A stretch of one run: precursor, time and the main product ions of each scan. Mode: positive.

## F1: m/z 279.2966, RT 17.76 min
149.143	64
171.179	2
173.055	2
201.140	17
204.242	3
205.184	35
217.055	5
219.087	100
223.179	6
262.023	2

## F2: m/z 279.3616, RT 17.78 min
149.092	98
167.054	4
176.149	8
201.098	24
204.828	9
205.131	59
219.096	100
223.161	8
227.273	3
233.211	5
243.180	8
250.273	7

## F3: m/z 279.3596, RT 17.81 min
81.117	3
149.117	40
167.054	2
201.096	5
205.100	26
215.086	3
219.156	100
220.237	8
223.075	2

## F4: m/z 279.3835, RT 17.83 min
149.129	68
167.148	5
173.159	11
201.082	12
205.076	35
205.237	3
219.136	100
237.836	2
242.211	3
243.210	6
254.154	5

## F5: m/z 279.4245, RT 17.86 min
119.148	3
149.117	100
166.935	2
181.211	4
191.063	3
201.113	17
205.128	37
206.180	2
210.086	6
219.140	94
243.181	3
251.054	2

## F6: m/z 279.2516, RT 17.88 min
149.138	51
201.075	9
201.259	2
205.136	31
219.132	100
220.086	4
233.180	5
261.305	2
262.211	2

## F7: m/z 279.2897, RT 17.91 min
149.115	37
191.063	3
201.076	25
204.854	4
205.156	21
219.112	100
223.103	4
241.807	4
243.304	2

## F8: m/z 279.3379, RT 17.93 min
149.108	67
165.117	3
190.965	2
201.118	25
204.907	8
205.199	29
219.127	100
224.211	3
261.302	3

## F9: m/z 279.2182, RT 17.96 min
149.104	79
191.174	5
201.108	32
205.105	46
219.144	100
223.180	5
261.211	3

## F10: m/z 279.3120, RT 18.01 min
149.110	67
191.117	2
201.077	24
205.087	25
219.127	100
220.023	3
223.136	3
260.242	3

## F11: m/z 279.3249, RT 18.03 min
149.131	65
201.094	19
205.151	25
219.152	100
243.242	3
261.211	5

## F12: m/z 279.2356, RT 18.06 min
147.149	3
149.131	89
191.078	5
201.075	10
204.805	7
205.138	34
219.097	100
232.085	2
237.963	14
261.305	5

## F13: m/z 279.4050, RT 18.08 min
149.113	51
167.078	2
201.124	12
205.106	17
219.134	100
223.106	4
241.872	4
261.167	3

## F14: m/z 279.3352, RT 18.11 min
123.117	5
149.118	77
201.082	12
205.126	36
217.179	2
219.140	100
234.086	3
251.273	2
261.234	7

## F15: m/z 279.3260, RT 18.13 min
149.107	63
173.085	4
191.143	4
201.054	13
201.190	4
205.224	37
219.143	100
223.220	2
233.117	3
237.960	3
261.181	4

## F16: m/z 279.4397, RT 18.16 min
149.128	95
175.179	3
181.183	3
187.148	3
201.116	15
205.115	47
219.105	100
223.093	8
235.210	2
261.301	11

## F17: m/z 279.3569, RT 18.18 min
135.125	7
149.075	81
173.190	7
201.119	33
204.119	2
204.808	6
205.114	28
219.144	100
220.090	3
223.190	4
237.285	3
243.254	4
256.308	2
261.226	9

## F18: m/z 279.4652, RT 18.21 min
105.143	3
137.180	3
147.167	3
149.131	41
163.124	2
167.144	7
193.210	2
201.166	8
205.135	43
219.136	100
221.179	2
223.141	3
238.040	4
255.898	4
261.309	6

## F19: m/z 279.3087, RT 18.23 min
91.085	2
105.108	4
113.148	3
137.117	3
147.186	5
149.115	100
173.215	4
187.175	5
191.148	4
201.135	11
204.780	6
205.178	21
209.218	7
219.138	94
220.180	3
221.172	9
237.179	7
243.300	27
261.281	28

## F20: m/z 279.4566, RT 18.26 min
145.156	5
149.105	75
163.154	2
165.202	6
187.237	3
195.242	4
201.105	31
203.180	4
205.060	17
215.231	5
219.154	100
223.180	2
233.264	9
243.298	14
268.774	4

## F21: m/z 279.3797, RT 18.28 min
109.148	5
121.148	5
137.054	3
149.123	57
159.202	3
163.180	3
167.149	3
173.125	2
181.180	3
187.229	3
195.157	5
201.129	24
203.961	3
205.036	14
219.142	100
223.262	3
233.180	9
237.148	2
243.290	13
256.023	8
261.301	34

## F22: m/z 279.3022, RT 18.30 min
117.148	5
149.144	63
151.142	9
163.059	15
165.200	5
173.117	4
204.986	70
205.188	24
219.208	100
221.116	3
223.135	5
233.273	6
237.972	6
243.249	21

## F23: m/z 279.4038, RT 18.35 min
149.141	62
201.104	14
205.126	27
219.122	100
220.055	3
243.237	7
261.270	4

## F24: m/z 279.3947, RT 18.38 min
121.055	2
145.117	2
149.105	83
150.117	2
153.179	2
167.117	4
201.168	20
205.097	32
219.109	100
243.086	14
256.179	3
261.218	5

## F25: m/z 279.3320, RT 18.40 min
149.110	79
201.114	34
204.780	3
205.136	57
219.138	100
242.273	4
259.179	2
261.303	8

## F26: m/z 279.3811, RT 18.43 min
149.138	41
161.211	2
201.145	15
205.139	37
219.135	100
223.222	4
233.274	2
261.116	3

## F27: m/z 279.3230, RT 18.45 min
149.133	67
173.202	4
201.108	11
204.985	14
205.194	6
219.139	100
223.081	4
243.197	6
261.106	4

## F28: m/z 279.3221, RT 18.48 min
149.132	63
173.180	2
191.214	3
201.104	13
205.143	30
219.132	100
223.148	5
255.992	2
261.212	4

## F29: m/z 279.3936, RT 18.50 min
149.123	60
191.048	3
201.153	14
204.757	3
205.178	19
219.123	100
220.023	3
261.125	8

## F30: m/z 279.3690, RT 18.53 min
149.135	46
167.115	5
173.117	2
187.242	3
191.127	6
201.137	17
205.150	28
214.992	2
219.111	100
223.224	10
231.179	3
243.210	3
261.180	8

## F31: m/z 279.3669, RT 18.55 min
149.127	65
167.142	19
191.086	3
195.179	4
201.212	11
205.049	23
219.118	100

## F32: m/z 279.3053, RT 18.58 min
149.165	100
201.170	7
204.118	4
205.148	70
219.145	70
223.148	10
261.166	5

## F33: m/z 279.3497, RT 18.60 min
138.180	2
149.107	56
173.210	3
201.153	15
205.140	19
219.129	100
223.087	3
243.211	3
261.190	6

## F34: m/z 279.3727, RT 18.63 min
138.179	2
149.061	54
166.931	6
167.167	2
179.117	5
201.197	4
205.121	31
219.150	100
220.086	4
233.149	3
255.929	13
261.242	3

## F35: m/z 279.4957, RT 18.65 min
149.116	46
201.130	30
205.061	24
219.132	100
256.086	3

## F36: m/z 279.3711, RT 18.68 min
137.180	3
149.105	68
173.070	3
195.160	3
201.118	23
202.086	2
205.186	30
219.110	100
243.178	6
261.248	12
263.117	3

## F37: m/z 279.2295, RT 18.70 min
123.148	2
149.140	100
152.148	2
189.242	4
201.074	20
205.103	40
209.211	4
219.139	94
232.963	4
237.961	4
243.222	17
261.088	4
261.330	7

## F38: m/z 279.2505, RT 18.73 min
149.145	62
173.060	3
201.066	20
205.135	16
219.153	100
221.180	3

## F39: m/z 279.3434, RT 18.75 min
149.088	57
201.077	15
204.822	3
205.099	15
219.111	100
237.260	3
243.225	4

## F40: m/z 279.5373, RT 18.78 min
149.106	34
191.178	2
201.151	17
205.169	32
219.125	100
223.148	3
238.242	3

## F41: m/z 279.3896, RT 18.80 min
149.133	52
150.055	3
201.120	20
205.189	22
209.117	4
219.108	100
223.148	4
237.148	6
243.242	3
261.134	6
264.117	7

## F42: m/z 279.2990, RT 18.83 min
149.131	38
201.126	19
205.131	20
219.113	100
223.148	3
238.049	2
261.307	5

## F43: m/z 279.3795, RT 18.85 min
107.117	2
149.076	48
167.148	3
173.023	3
187.179	3
201.097	17
205.180	18
215.236	4
219.151	100
223.143	3
237.211	3
243.148	4
261.059	5

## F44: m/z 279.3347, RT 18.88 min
149.106	76
167.180	3
201.162	12
205.113	25
219.145	100
223.023	3
257.285	3

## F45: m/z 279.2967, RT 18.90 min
137.148	3
149.096	76
201.127	26
205.146	24
215.273	3
219.127	100
223.099	8

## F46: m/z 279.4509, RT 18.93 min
149.125	53
201.109	16
205.099	12
219.109	100
220.094	3
223.171	6
243.242	3
261.031	3

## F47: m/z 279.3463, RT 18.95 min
149.144	46
187.148	2
201.047	6
205.144	28
219.105	100
223.180	4
243.305	3
260.981	9

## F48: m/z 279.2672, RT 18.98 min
149.104	68
171.211	2
201.138	13
205.134	41
219.124	100
222.218	2
238.055	6
260.867	5

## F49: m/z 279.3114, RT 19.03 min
149.103	59
164.992	3
167.148	3
201.107	8
202.211	4
205.166	18
219.151	100

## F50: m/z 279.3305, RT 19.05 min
149.102	97
167.088	7
201.186	9
205.030	13
205.231	10
219.116	100
249.179	13
255.898	8
261.313	2

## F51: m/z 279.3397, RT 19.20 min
149.073	64
167.141	9
201.031	14
201.195	5
205.154	40
219.133	100
221.180	2
261.273	3

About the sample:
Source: Chlosyne lacinia
Preparation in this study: Freeze-dried samples extracted with MeOH:H2O 7:3 with hydrocortisone internal standard; C18 column, water/acetonitrile with 0.1% formic acid gradient; Bruker amaZon SL ion trap, positive mode.
Extract: methanol:water 7:3
Method: positive mode, ion trap
Title: C.lacinia e T. diversifolia
MassIVE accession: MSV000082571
